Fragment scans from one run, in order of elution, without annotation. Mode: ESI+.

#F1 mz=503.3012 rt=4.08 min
-----
111.0818 (62)
133.1012 (88)
145.0994 (100)
149.0980 (74)
159.1173 (89)
161.1311 (64)
173.0929 (72)
173.1332 (84)
175.1486 (62)
187.1145 (87)
197.1321 (91)
211.1473 (71)
501.3183 (62)
503.2951 (83)
-----

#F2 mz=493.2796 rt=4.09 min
-----
133.0981 (12)
157.0995 (13)
159.1219 (13)
163.1104 (10)
173.1302 (16)
179.1074 (10)
187.1129 (11)
207.1033 (10)
211.1513 (11)
215.1376 (15)
475.2497 (13)
490.3543 (13)
491.2622 (68)
493.2758 (100)
-----

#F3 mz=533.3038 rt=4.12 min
-----
95.0858 (25)
107.0869 (26)
119.0858 (21)
121.0634 (27)
133.1003 (30)
137.0621 (20)
161.1252 (20)
163.0734 (27)
171.1201 (23)
175.1091 (21)
177.1295 (27)
191.1085 (21)
531.2571 (44)
533.2969 (100)
-----

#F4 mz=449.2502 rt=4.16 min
-----
109.0661 (14)
135.0799 (16)
145.1024 (22)
147.1167 (14)
149.0974 (21)
159.1145 (26)
183.1159 (16)
185.1336 (16)
187.1458 (19)
211.1110 (16)
265.1431 (15)
447.2075 (16)
447.2473 (14)
449.2437 (100)
-----

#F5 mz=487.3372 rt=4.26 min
-----
105.0717 (66)
107.0828 (59)
135.0827 (65)
145.1035 (97)
173.1269 (49)
189.0896 (60)
189.1279 (59)
197.1397 (53)
203.0682 (49)
203.1068 (61)
203.1445 (53)
205.1216 (72)
273.1494 (52)
487.3323 (100)
-----

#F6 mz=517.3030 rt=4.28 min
-----
121.1019 (66)
145.1040 (60)
173.1335 (85)
175.1106 (54)
175.1469 (68)
185.1337 (67)
187.1497 (60)
199.1458 (61)
215.1068 (58)
229.1234 (55)
287.1651 (56)
459.2396 (100)
481.2972 (56)
515.2646 (73)
-----

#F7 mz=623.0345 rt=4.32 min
-----
289.9421 (8)
331.9534 (13)
351.9597 (8)
393.9683 (27)
413.9760 (16)
415.9727 (16)
455.9867 (21)
457.9829 (7)
475.9925 (20)
477.9894 (39)
540.0051 (100)
541.0078 (11)
558.0147 (34)
623.0313 (85)
-----

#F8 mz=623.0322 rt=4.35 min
-----
289.9436 (9)
331.9557 (12)
351.9607 (10)
393.9720 (25)
413.9786 (15)
415.9754 (17)
455.9894 (23)
457.9868 (6)
475.9957 (25)
477.9924 (37)
540.0101 (100)
541.0148 (12)
558.0202 (35)
623.0389 (86)
-----

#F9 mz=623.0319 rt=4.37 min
-----
289.9434 (7)
331.9529 (11)
351.9597 (11)
393.9706 (28)
413.9767 (17)
415.9699 (14)
455.9888 (22)
457.9868 (7)
475.9934 (24)
477.9881 (42)
540.0049 (100)
541.0097 (9)
558.0153 (37)
623.0320 (86)
-----

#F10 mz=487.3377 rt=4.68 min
-----
109.1006 (19)
145.1024 (26)
147.1162 (26)
159.1167 (31)
173.1344 (35)
187.1453 (21)
189.1623 (26)
203.1452 (22)
217.1584 (19)
233.1501 (30)
235.1696 (19)
451.3214 (22)
485.2889 (26)
487.3430 (100)
-----

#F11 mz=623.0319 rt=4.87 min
-----
289.9440 (9)
331.9541 (15)
351.9610 (13)
393.9701 (26)
413.9781 (20)
415.9738 (20)
455.9897 (27)
457.9818 (7)
475.9932 (26)
477.9902 (46)
540.0078 (100)
541.0080 (13)
558.0176 (41)
623.0323 (97)
-----

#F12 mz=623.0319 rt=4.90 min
-----
287.9461 (6)
289.9438 (8)
331.9522 (11)
351.9617 (8)
393.9697 (24)
413.9774 (11)
415.9722 (16)
455.9865 (21)
475.9943 (22)
477.9884 (34)
540.0073 (100)
541.0079 (12)
558.0181 (28)
623.0323 (84)
-----

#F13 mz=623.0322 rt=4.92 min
-----
289.9431 (9)
331.9514 (10)
351.9597 (12)
393.9689 (25)
413.9761 (14)
415.9744 (14)
455.9883 (19)
457.9822 (7)
475.9926 (21)
477.9888 (34)
540.0053 (100)
541.0100 (13)
558.0177 (31)
623.0301 (97)
-----

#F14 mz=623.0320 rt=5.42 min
-----
240.1738 (16)
393.9681 (5)
415.9712 (6)
455.9837 (6)
475.9921 (7)
477.9885 (16)
502.2405 (11)
540.0057 (44)
541.0016 (5)
558.0168 (16)
562.2607 (39)
563.2661 (11)
623.0305 (100)
-----

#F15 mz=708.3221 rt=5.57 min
-----
183.1142 (6)
266.1884 (41)
267.1943 (6)
326.2085 (6)
337.1040 (20)
348.1993 (5)
408.2100 (7)
468.2303 (7)
528.2589 (11)
588.2776 (17)
589.2778 (10)
648.2947 (51)
649.3004 (18)
708.3187 (100)
-----

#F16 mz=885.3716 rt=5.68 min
-----
209.1313 (5)
211.1029 (5)
263.1793 (14)
287.1686 (5)
323.2041 (8)
383.2288 (11)
384.2229 (5)
585.2838 (6)
705.3212 (8)
765.3296 (20)
766.3410 (11)
825.3561 (35)
826.3417 (18)
885.3718 (100)
-----

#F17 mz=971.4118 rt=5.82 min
-----
157.1038 (4)
331.2062 (4)
349.2233 (9)
409.2361 (5)
469.2499 (8)
470.2655 (7)
479.2710 (4)
497.3100 (8)
499.2883 (4)
731.3234 (5)
851.3517 (10)
911.3835 (26)
912.3843 (14)
971.4080 (100)
-----

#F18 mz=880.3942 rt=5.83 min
-----
318.2207 (11)
319.2220 (4)
378.2440 (12)
379.2407 (5)
379.2757 (4)
438.2627 (3)
580.2846 (4)
700.3239 (8)
701.3362 (3)
760.3505 (15)
761.3508 (6)
820.3728 (35)
821.3719 (16)
880.3937 (100)
-----

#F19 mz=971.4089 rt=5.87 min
-----
109.1039 (6)
167.0865 (6)
211.1404 (6)
349.2188 (10)
409.2322 (7)
469.2477 (6)
499.3459 (7)
731.3320 (9)
791.3515 (7)
851.3686 (18)
911.3892 (25)
912.3975 (15)
913.3862 (7)
971.4067 (100)
-----

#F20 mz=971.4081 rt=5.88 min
-----
149.1011 (8)
245.1566 (9)
247.1317 (7)
250.1298 (7)
433.2654 (8)
451.3214 (7)
471.3003 (7)
473.2066 (8)
515.3378 (9)
851.3732 (15)
852.3631 (7)
911.3832 (27)
912.4014 (7)
971.4119 (100)
-----

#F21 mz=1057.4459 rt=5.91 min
-----
133.1044 (7)
149.0446 (6)
151.1110 (6)
193.1203 (7)
207.2064 (7)
247.1273 (6)
435.2361 (6)
496.2715 (6)
583.3209 (6)
937.3859 (11)
997.4160 (22)
998.4335 (17)
999.4397 (7)
1057.4364 (100)
-----

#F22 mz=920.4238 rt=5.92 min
-----
161.1317 (6)
183.1180 (8)
191.1098 (7)
233.1205 (7)
267.1487 (7)
291.1576 (7)
417.2257 (7)
511.3540 (7)
740.3663 (6)
800.3856 (20)
801.3726 (10)
860.3965 (48)
861.3994 (23)
920.4233 (100)
-----

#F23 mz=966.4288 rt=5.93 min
-----
214.1649 (4)
344.2383 (8)
404.2639 (7)
464.2809 (6)
479.2684 (4)
524.2982 (5)
786.3607 (7)
787.3824 (4)
846.3793 (7)
847.3961 (6)
906.4157 (31)
907.4126 (10)
908.4445 (6)
966.4315 (100)
-----

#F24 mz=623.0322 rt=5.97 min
-----
289.9428 (7)
331.9538 (11)
351.9603 (7)
393.9696 (25)
413.9777 (10)
415.9732 (16)
455.9885 (22)
457.9869 (7)
475.9908 (24)
477.9912 (37)
540.0044 (100)
541.0076 (11)
558.0154 (28)
623.0316 (100)
-----

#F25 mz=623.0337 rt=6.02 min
-----
289.9451 (8)
331.9549 (12)
351.9610 (8)
393.9707 (23)
413.9746 (17)
415.9733 (12)
455.9884 (17)
457.9892 (7)
475.9938 (20)
477.9883 (40)
540.0060 (100)
541.0050 (11)
558.0175 (33)
623.0322 (78)
-----

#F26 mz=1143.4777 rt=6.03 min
-----
145.0543 (5)
151.0735 (5)
165.0903 (8)
177.0929 (4)
195.0983 (4)
224.1519 (5)
297.0776 (4)
377.2536 (5)
469.3207 (5)
569.3065 (4)
581.3176 (7)
1083.4623 (13)
1084.4680 (13)
1143.4834 (100)
-----

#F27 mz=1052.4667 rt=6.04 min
-----
183.1158 (4)
346.3292 (3)
371.2558 (3)
429.0884 (3)
430.2739 (4)
490.2971 (5)
551.3140 (3)
872.3922 (3)
932.4094 (4)
932.4449 (4)
933.4180 (5)
992.4438 (15)
993.4742 (7)
1052.4629 (100)
-----

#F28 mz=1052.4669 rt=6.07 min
-----
226.1617 (4)
347.3354 (4)
370.2447 (5)
430.2777 (7)
490.3005 (4)
546.3525 (4)
601.3478 (4)
610.3482 (4)
872.4105 (4)
932.4308 (5)
992.4531 (15)
993.4351 (7)
994.4557 (5)
1052.4741 (100)
-----

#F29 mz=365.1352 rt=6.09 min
-----
99.0412 (4)
105.0303 (5)
149.1334 (9)
158.8757 (6)
175.1122 (5)
215.0360 (4)
231.0859 (5)
242.0550 (5)
243.0670 (5)
251.0697 (5)
317.2408 (4)
339.1075 (4)
347.1838 (4)
365.1320 (100)
-----

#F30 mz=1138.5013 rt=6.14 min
-----
281.1589 (2)
397.2731 (3)
458.2912 (3)
467.2115 (3)
472.3670 (3)
516.3030 (4)
576.3322 (4)
666.3834 (3)
711.4235 (3)
1018.4828 (3)
1078.4537 (6)
1079.5065 (5)
1080.4843 (3)
1138.4987 (100)
-----

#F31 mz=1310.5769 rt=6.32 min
-----
249.1812 (7)
259.1682 (9)
295.1132 (8)
371.2205 (7)
410.2079 (8)
413.1236 (7)
474.3138 (7)
479.2650 (7)
749.3601 (7)
803.4641 (10)
1250.5002 (11)
1250.5431 (12)
1250.6140 (7)
1310.5643 (100)
-----

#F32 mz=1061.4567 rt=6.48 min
-----
197.1309 (6)
201.0921 (6)
217.1555 (7)
374.1960 (6)
499.2853 (7)
529.3384 (8)
559.3052 (9)
622.0396 (6)
941.4117 (9)
942.4321 (8)
1001.4222 (27)
1002.4372 (10)
1057.5809 (6)
1061.4528 (100)
-----

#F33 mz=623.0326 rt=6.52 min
-----
287.9485 (7)
289.9422 (10)
331.9530 (14)
351.9586 (9)
393.9698 (29)
413.9745 (15)
415.9723 (18)
455.9884 (21)
475.9936 (26)
477.9901 (40)
540.0044 (100)
541.0082 (14)
558.0145 (37)
623.0302 (81)
-----

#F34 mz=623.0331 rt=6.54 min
-----
289.9445 (8)
331.9531 (12)
351.9591 (9)
393.9710 (24)
413.9785 (17)
415.9704 (15)
455.9854 (21)
457.9847 (8)
475.9935 (22)
477.9892 (37)
540.0079 (100)
541.0082 (8)
558.0168 (34)
623.0329 (85)
-----

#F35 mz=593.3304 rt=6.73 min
-----
153.0561 (2)
159.1104 (1)
217.1997 (1)
259.1650 (2)
264.1567 (1)
299.0809 (2)
324.2159 (2)
376.2474 (2)
479.2651 (1)
532.3331 (2)
550.2858 (1)
553.3462 (1)
591.4146 (3)
593.3294 (100)
-----

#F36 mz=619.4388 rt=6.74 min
-----
289.9435 (6)
290.9256 (6)
331.9525 (8)
351.9601 (10)
393.9709 (21)
413.9768 (18)
415.9757 (19)
455.9903 (18)
457.9809 (6)
475.9923 (28)
477.9920 (38)
540.0057 (100)
558.0139 (39)
619.4376 (91)
-----

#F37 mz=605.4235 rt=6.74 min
-----
106.0537 (8)
137.0632 (7)
143.0873 (8)
145.1008 (11)
217.1912 (7)
282.1418 (7)
409.3549 (8)
425.3295 (7)
435.2118 (8)
446.2038 (7)
498.3307 (8)
547.3132 (9)
603.3951 (12)
605.4266 (100)
-----

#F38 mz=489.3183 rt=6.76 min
-----
175.1165 (9)
177.0896 (32)
193.1176 (13)
263.0512 (48)
319.1088 (87)
320.1115 (18)
375.1690 (54)
376.1721 (36)
469.3245 (12)
471.3066 (40)
472.3128 (8)
487.3110 (17)
487.3620 (95)
489.3166 (100)
-----

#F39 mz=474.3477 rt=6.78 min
-----
109.1032 (22)
119.0983 (19)
123.1170 (18)
135.1197 (26)
147.1185 (21)
157.1226 (27)
167.1060 (23)
175.1415 (26)
189.1630 (24)
203.1796 (37)
216.1432 (19)
229.1250 (19)
383.3286 (18)
474.3488 (100)
-----

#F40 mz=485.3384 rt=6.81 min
-----
175.1375 (10)
210.1096 (7)
228.1213 (6)
263.0482 (20)
313.1961 (16)
319.1074 (40)
320.1129 (11)
331.2064 (12)
375.1696 (100)
376.1733 (12)
389.2525 (17)
431.2293 (12)
447.2913 (15)
485.3327 (7)
-----

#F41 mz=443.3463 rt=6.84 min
-----
95.0873 (47)
143.0850 (56)
145.1016 (52)
147.1157 (73)
157.1000 (68)
159.1140 (52)
171.1152 (50)
173.0956 (59)
173.1344 (57)
175.1098 (98)
189.1264 (49)
189.1633 (67)
407.3338 (68)
425.3405 (100)
-----

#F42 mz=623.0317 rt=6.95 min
-----
331.9530 (13)
351.9607 (10)
393.9703 (28)
413.9744 (20)
415.9741 (13)
455.9865 (20)
457.9807 (9)
475.9922 (22)
477.9873 (41)
540.0041 (100)
541.0067 (11)
558.0139 (38)
607.2524 (13)
623.0297 (93)
-----

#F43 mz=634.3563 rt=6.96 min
-----
178.1215 (14)
202.1578 (16)
233.1528 (17)
242.1544 (17)
260.1604 (85)
278.1736 (58)
321.1893 (18)
338.1942 (21)
402.1869 (25)
462.2110 (24)
514.3209 (22)
574.3318 (56)
575.3409 (18)
634.3499 (100)
-----

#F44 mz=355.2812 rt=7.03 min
-----
99.0594 (6)
109.0988 (9)
117.0689 (4)
119.0871 (3)
124.0856 (4)
131.0860 (4)
133.1000 (3)
183.0952 (13)
201.1244 (3)
213.1656 (3)
223.1219 (3)
275.2401 (5)
311.1351 (3)
355.2830 (100)
-----

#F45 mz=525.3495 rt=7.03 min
-----
174.1331 (9)
175.1336 (16)
216.1389 (9)
231.1388 (10)
233.1821 (18)
389.2456 (10)
447.2923 (17)
448.2809 (10)
465.3000 (11)
481.3329 (12)
487.2820 (13)
505.3310 (9)
523.3426 (17)
525.3495 (100)
-----

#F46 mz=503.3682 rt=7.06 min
-----
155.0721 (9)
157.1222 (11)
177.0874 (100)
179.1421 (21)
193.0895 (10)
195.0661 (15)
197.0803 (9)
208.0571 (21)
229.1566 (10)
241.0696 (9)
281.1754 (10)
293.2081 (16)
501.3173 (13)
501.3565 (25)
-----

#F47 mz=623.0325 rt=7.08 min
-----
289.9434 (6)
331.9550 (9)
351.9612 (9)
393.9696 (20)
413.9743 (13)
415.9719 (10)
455.9868 (19)
457.9844 (5)
475.9923 (20)
477.9884 (31)
540.0048 (79)
541.0092 (9)
558.0151 (30)
623.0312 (100)
-----

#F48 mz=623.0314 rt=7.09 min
-----
289.9405 (6)
331.9528 (9)
351.9616 (9)
393.9713 (29)
413.9761 (16)
415.9708 (13)
455.9869 (25)
457.9859 (8)
475.9930 (21)
477.9884 (45)
540.0057 (100)
541.0021 (11)
558.0173 (35)
623.0323 (93)
-----

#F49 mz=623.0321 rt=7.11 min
-----
289.9409 (9)
331.9563 (13)
351.9579 (10)
393.9691 (25)
413.9771 (17)
415.9725 (18)
455.9861 (24)
457.9818 (7)
475.9933 (27)
477.9880 (46)
540.0055 (100)
541.0148 (14)
558.0157 (38)
623.0320 (88)
-----

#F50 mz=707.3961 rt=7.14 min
-----
109.1007 (6)
123.1231 (4)
137.1269 (3)
147.1187 (3)
151.1136 (3)
184.0684 (4)
211.0934 (3)
217.1947 (4)
221.1394 (3)
253.1371 (4)
255.1773 (4)
258.1453 (2)
323.1849 (3)
707.4005 (100)
-----

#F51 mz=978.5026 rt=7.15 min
-----
151.0780 (6)
236.1489 (7)
318.2162 (18)
319.2188 (7)
352.1830 (8)
364.2260 (18)
369.2067 (8)
421.3247 (8)
424.2516 (14)
484.2730 (8)
918.4691 (22)
919.4796 (7)
923.4944 (6)
978.4982 (100)
-----

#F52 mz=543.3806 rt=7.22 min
-----
117.0913 (53)
175.1304 (23)
198.1182 (14)
233.1742 (28)
273.1637 (15)
313.1955 (27)
331.2095 (47)
371.2391 (17)
389.2506 (92)
390.2481 (24)
429.2794 (17)
447.2904 (100)
448.2929 (28)
505.3329 (66)
-----

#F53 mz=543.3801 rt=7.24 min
-----
117.0911 (35)
175.1327 (37)
233.1738 (17)
255.1588 (14)
313.1972 (29)
331.2065 (25)
371.2347 (14)
389.2506 (100)
390.2544 (20)
445.2747 (12)
447.2923 (93)
448.2969 (16)
505.3302 (62)
506.3433 (14)
-----

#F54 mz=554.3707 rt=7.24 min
-----
117.0921 (12)
313.1978 (16)
314.1994 (6)
331.2063 (8)
371.2379 (8)
389.2549 (14)
445.2752 (6)
447.2927 (22)
505.3306 (18)
506.3384 (7)
511.3578 (7)
551.3333 (7)
552.3367 (7)
554.3716 (100)
-----

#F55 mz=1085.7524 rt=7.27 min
-----
151.0799 (9)
215.1463 (5)
337.1649 (6)
450.2534 (7)
451.2574 (6)
481.2919 (24)
482.2953 (7)
609.2705 (19)
610.2736 (16)
623.2440 (6)
625.2664 (15)
631.2579 (23)
666.6481 (9)
1085.7565 (100)
-----

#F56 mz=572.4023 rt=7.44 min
-----
117.0918 (51)
175.1328 (48)
233.1772 (26)
255.1566 (30)
313.1989 (44)
331.2099 (50)
340.2057 (17)
371.2389 (18)
389.2482 (83)
390.2545 (23)
447.2931 (100)
448.2994 (24)
505.3357 (67)
563.3736 (36)
-----

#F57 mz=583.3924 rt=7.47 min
-----
117.0927 (20)
147.1209 (15)
233.1742 (18)
284.1127 (16)
313.1954 (14)
331.2071 (14)
389.2537 (25)
390.2632 (13)
396.2359 (17)
447.2945 (20)
505.3378 (31)
506.3382 (13)
526.3676 (21)
583.3925 (100)
-----

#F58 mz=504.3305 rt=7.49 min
-----
165.0870 (11)
181.1236 (18)
197.0831 (8)
208.1387 (7)
236.1263 (13)
237.1303 (6)
332.1806 (7)
392.2040 (19)
444.3089 (10)
501.3057 (7)
501.3384 (6)
501.3693 (10)
502.3405 (8)
504.3254 (100)
-----

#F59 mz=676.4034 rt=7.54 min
-----
191.1720 (9)
214.1570 (11)
260.1626 (30)
279.1472 (9)
306.1640 (31)
307.1617 (11)
324.1841 (11)
337.0120 (10)
393.0812 (8)
525.1825 (28)
581.2429 (20)
616.3813 (25)
617.3899 (13)
676.4051 (100)
-----

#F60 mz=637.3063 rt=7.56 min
-----
337.0216 (9)
467.1932 (9)
479.2372 (10)
493.2665 (8)
537.2520 (15)
547.2379 (22)
551.2649 (31)
552.2749 (100)
553.2733 (37)
561.2520 (24)
576.3776 (9)
579.2662 (16)
607.2572 (21)
635.2941 (38)
-----

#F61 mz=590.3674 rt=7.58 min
-----
431.1888 (3)
447.2190 (5)
459.2186 (3)
460.2257 (12)
461.2329 (11)
462.2411 (3)
492.2526 (5)
505.2251 (11)
533.2550 (100)
534.2580 (18)
561.2504 (3)
564.2379 (6)
565.2810 (7)
590.3677 (3)
-----

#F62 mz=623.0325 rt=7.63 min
-----
331.9529 (11)
351.9592 (9)
393.9695 (19)
413.9771 (18)
415.9704 (16)
455.9880 (22)
457.9828 (7)
475.9946 (22)
477.9898 (33)
540.0052 (91)
541.0088 (14)
558.0161 (35)
621.2661 (9)
623.0314 (100)
-----

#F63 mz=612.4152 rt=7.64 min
-----
117.0906 (20)
175.1290 (10)
233.1748 (9)
291.2161 (8)
313.1915 (10)
331.2132 (9)
371.2386 (8)
389.2504 (20)
447.2960 (25)
448.2968 (11)
505.3305 (21)
563.3862 (14)
609.2646 (8)
612.4111 (100)
-----

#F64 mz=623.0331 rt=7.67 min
-----
287.9462 (7)
331.9562 (10)
351.9614 (10)
393.9703 (20)
413.9763 (15)
415.9723 (14)
455.9868 (18)
457.9842 (7)
475.9928 (30)
477.9891 (37)
540.0058 (100)
541.0051 (12)
558.0151 (34)
623.0321 (94)
-----

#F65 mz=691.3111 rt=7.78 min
-----
105.0688 (5)
275.2080 (5)
313.0759 (5)
361.2341 (6)
459.2281 (6)
520.2476 (5)
592.2594 (7)
593.2791 (17)
594.2927 (5)
629.4102 (15)
631.2851 (10)
689.3058 (6)
689.4595 (17)
691.3074 (100)
-----

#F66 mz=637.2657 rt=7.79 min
-----
175.1332 (14)
331.2108 (14)
389.2494 (26)
447.2985 (30)
491.2045 (38)
501.2257 (17)
505.3410 (17)
550.2572 (56)
551.2736 (31)
575.2674 (27)
577.2415 (14)
621.4238 (15)
635.2891 (100)
637.2682 (28)
-----

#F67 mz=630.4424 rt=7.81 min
-----
117.0897 (29)
175.1323 (57)
233.1751 (46)
242.0996 (22)
308.1448 (21)
313.1946 (38)
331.2110 (26)
371.2443 (21)
389.2491 (71)
439.3575 (22)
447.2920 (100)
505.3420 (77)
522.3994 (26)
563.3670 (42)
-----

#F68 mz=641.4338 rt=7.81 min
-----
117.0916 (23)
175.1336 (20)
251.1383 (13)
311.1599 (14)
313.2018 (15)
331.2050 (14)
363.2634 (19)
389.2511 (36)
423.2877 (15)
447.2879 (32)
505.3337 (22)
535.4073 (12)
621.4232 (13)
641.4309 (100)
-----

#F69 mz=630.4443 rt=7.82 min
-----
117.0921 (61)
157.1214 (46)
175.1345 (71)
233.1735 (58)
308.1483 (34)
313.2022 (27)
331.2141 (33)
371.2482 (27)
389.2574 (89)
447.2916 (100)
505.3383 (64)
506.3459 (23)
563.3918 (58)
621.4240 (38)
-----

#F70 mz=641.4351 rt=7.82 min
-----
117.0890 (16)
175.1316 (21)
233.1767 (10)
313.1958 (13)
331.2160 (15)
363.2680 (11)
389.2528 (25)
423.2881 (11)
447.2960 (24)
505.3447 (15)
563.3853 (18)
621.4144 (11)
639.4648 (12)
641.4422 (100)
-----

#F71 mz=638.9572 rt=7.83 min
-----
117.0916 (77)
175.1325 (75)
233.1766 (89)
331.2129 (44)
389.2430 (63)
423.2928 (49)
447.2924 (100)
448.2916 (42)
505.3342 (82)
563.3691 (54)
635.2903 (50)
636.2833 (81)
636.4123 (54)
637.2739 (51)
-----

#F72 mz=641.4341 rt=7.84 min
-----
117.0905 (22)
157.1005 (9)
175.1339 (28)
215.1454 (9)
233.1774 (17)
291.2166 (8)
389.2523 (34)
447.2943 (29)
448.2966 (11)
505.3321 (19)
563.3799 (16)
621.4109 (13)
639.2778 (12)
641.4356 (100)
-----

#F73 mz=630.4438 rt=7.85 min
-----
117.0907 (57)
175.1331 (39)
233.1749 (43)
308.1543 (38)
313.2024 (23)
331.2110 (32)
389.2506 (100)
447.2921 (77)
503.3197 (19)
505.3321 (70)
506.3342 (21)
563.3704 (25)
572.4044 (21)
621.4182 (39)
-----

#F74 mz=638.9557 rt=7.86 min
-----
117.0903 (28)
175.1357 (19)
233.1724 (26)
389.2498 (42)
447.2953 (35)
505.3353 (43)
552.2780 (23)
607.2517 (35)
621.2645 (19)
635.2783 (37)
636.2880 (100)
636.3992 (27)
637.2848 (24)
637.4014 (26)
-----

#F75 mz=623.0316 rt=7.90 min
-----
331.9546 (12)
351.9574 (12)
393.9671 (23)
413.9776 (17)
415.9724 (14)
455.9836 (18)
457.9811 (6)
475.9913 (22)
477.9872 (43)
478.9876 (6)
540.0059 (100)
541.0118 (14)
558.0134 (30)
623.0314 (90)
-----

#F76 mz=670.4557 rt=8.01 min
-----
117.0910 (19)
157.1236 (15)
175.1320 (22)
313.1993 (14)
331.2075 (15)
389.2554 (37)
390.2528 (16)
447.2970 (28)
452.2976 (17)
505.3315 (24)
563.3760 (18)
564.3874 (16)
568.4169 (43)
670.4525 (100)
-----

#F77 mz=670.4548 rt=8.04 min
-----
117.0911 (37)
175.1360 (36)
186.1224 (25)
233.1722 (41)
311.1498 (29)
313.1957 (15)
389.2573 (33)
447.2910 (61)
453.3276 (23)
456.2990 (27)
505.3388 (41)
563.3726 (27)
568.4222 (60)
670.4529 (100)
-----

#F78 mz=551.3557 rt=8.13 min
-----
139.0748 (26)
167.0696 (31)
168.0740 (8)
185.0808 (100)
186.0838 (17)
187.0868 (6)
267.0801 (7)
379.2072 (18)
437.2170 (7)
439.2308 (20)
491.3357 (28)
492.3298 (8)
549.3488 (12)
551.3588 (98)
-----

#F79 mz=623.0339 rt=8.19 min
-----
329.9570 (7)
331.9524 (10)
351.9562 (9)
393.9653 (18)
413.9765 (11)
415.9723 (10)
455.9875 (19)
457.9792 (7)
475.9938 (29)
477.9908 (37)
540.0057 (88)
541.0104 (8)
558.0133 (29)
623.0309 (100)
-----

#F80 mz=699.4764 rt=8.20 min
-----
117.0893 (37)
175.1315 (30)
186.1247 (28)
233.1738 (20)
293.1354 (22)
311.1507 (15)
312.1456 (18)
331.2120 (16)
389.2516 (33)
447.2957 (41)
505.3271 (31)
563.3749 (26)
621.4209 (17)
699.4772 (100)
-----

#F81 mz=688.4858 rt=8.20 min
-----
117.0918 (51)
175.1336 (70)
233.1759 (42)
255.1530 (23)
291.2197 (34)
313.1980 (21)
331.2068 (26)
389.2556 (45)
447.2971 (100)
505.3295 (70)
563.3782 (38)
621.4178 (44)
680.4629 (18)
686.4594 (20)
-----

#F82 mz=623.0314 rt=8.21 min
-----
289.9438 (9)
331.9572 (12)
351.9622 (8)
393.9702 (21)
413.9792 (12)
415.9774 (17)
455.9895 (21)
475.9959 (24)
477.9932 (36)
478.9833 (7)
540.0079 (100)
541.0126 (11)
558.0186 (39)
623.0322 (83)
-----

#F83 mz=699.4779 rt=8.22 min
-----
175.1244 (24)
175.1417 (24)
184.0744 (49)
233.1825 (26)
291.2144 (25)
336.1460 (33)
389.2478 (31)
447.3048 (34)
505.3323 (30)
506.3293 (26)
621.4136 (32)
697.4443 (24)
697.4891 (37)
699.4769 (100)
-----

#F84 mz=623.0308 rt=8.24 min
-----
207.1362 (11)
234.1488 (40)
262.1458 (12)
280.1550 (35)
393.9727 (23)
413.9725 (18)
415.9710 (18)
455.9841 (28)
475.9906 (27)
477.9906 (49)
540.0104 (91)
541.0074 (17)
558.0182 (36)
623.0345 (100)
-----

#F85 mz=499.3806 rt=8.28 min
-----
123.1182 (12)
133.1030 (16)
149.1286 (14)
187.1454 (11)
189.1625 (14)
215.1401 (13)
283.2061 (16)
403.3355 (12)
421.3454 (100)
422.3492 (38)
439.3520 (42)
440.3597 (19)
461.3421 (20)
479.3451 (15)
-----

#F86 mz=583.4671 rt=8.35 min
-----
163.1089 (14)
180.1354 (10)
190.1210 (32)
191.1216 (10)
208.1367 (20)
211.1086 (12)
218.1167 (21)
234.1093 (22)
236.1266 (68)
238.1062 (14)
252.1239 (15)
254.1384 (100)
255.1453 (11)
278.1773 (8)
-----

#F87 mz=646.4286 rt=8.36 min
-----
188.1403 (9)
216.1367 (13)
234.1506 (9)
244.1292 (14)
260.1285 (10)
262.1446 (21)
278.1400 (13)
280.1562 (24)
365.1315 (12)
474.2784 (19)
586.4045 (41)
587.4131 (14)
644.4166 (16)
646.4218 (100)
-----

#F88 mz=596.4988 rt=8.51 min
-----
179.1153 (16)
225.1225 (100)
226.1245 (12)
243.1313 (22)
309.2529 (23)
337.2493 (47)
338.2478 (14)
355.2592 (54)
423.3617 (21)
439.3177 (23)
467.3837 (58)
468.3856 (14)
551.4450 (51)
552.4452 (20)
-----

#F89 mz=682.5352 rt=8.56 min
-----
223.1436 (56)
251.1380 (36)
269.1494 (52)
335.1943 (24)
353.2082 (46)
363.2627 (48)
381.2729 (74)
423.2828 (100)
441.2886 (22)
465.3305 (55)
553.4185 (25)
577.4543 (76)
578.4593 (33)
637.4738 (41)
-----

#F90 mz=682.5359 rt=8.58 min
-----
223.1449 (63)
251.1383 (39)
269.1499 (68)
311.1643 (26)
335.1952 (35)
353.2082 (53)
363.2631 (33)
381.2741 (63)
423.2847 (63)
465.3317 (75)
577.4554 (100)
578.4585 (30)
637.4781 (33)
679.4437 (24)
-----

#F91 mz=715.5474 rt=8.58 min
-----
182.0815 (17)
211.0587 (17)
228.0869 (14)
250.2533 (13)
262.2522 (100)
263.2574 (18)
266.1398 (13)
280.2621 (12)
284.1497 (30)
340.2151 (14)
396.2785 (12)
498.3416 (9)
610.4697 (31)
611.4634 (11)
-----

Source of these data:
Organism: Atta texana
MS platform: maXis
Run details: extract: dichloromethane-methanol (2:1); setting: fungus garden layer D; material: fungus garden; method: C18 reversed phase LC, maXis Q-TOF, ESI positive
Data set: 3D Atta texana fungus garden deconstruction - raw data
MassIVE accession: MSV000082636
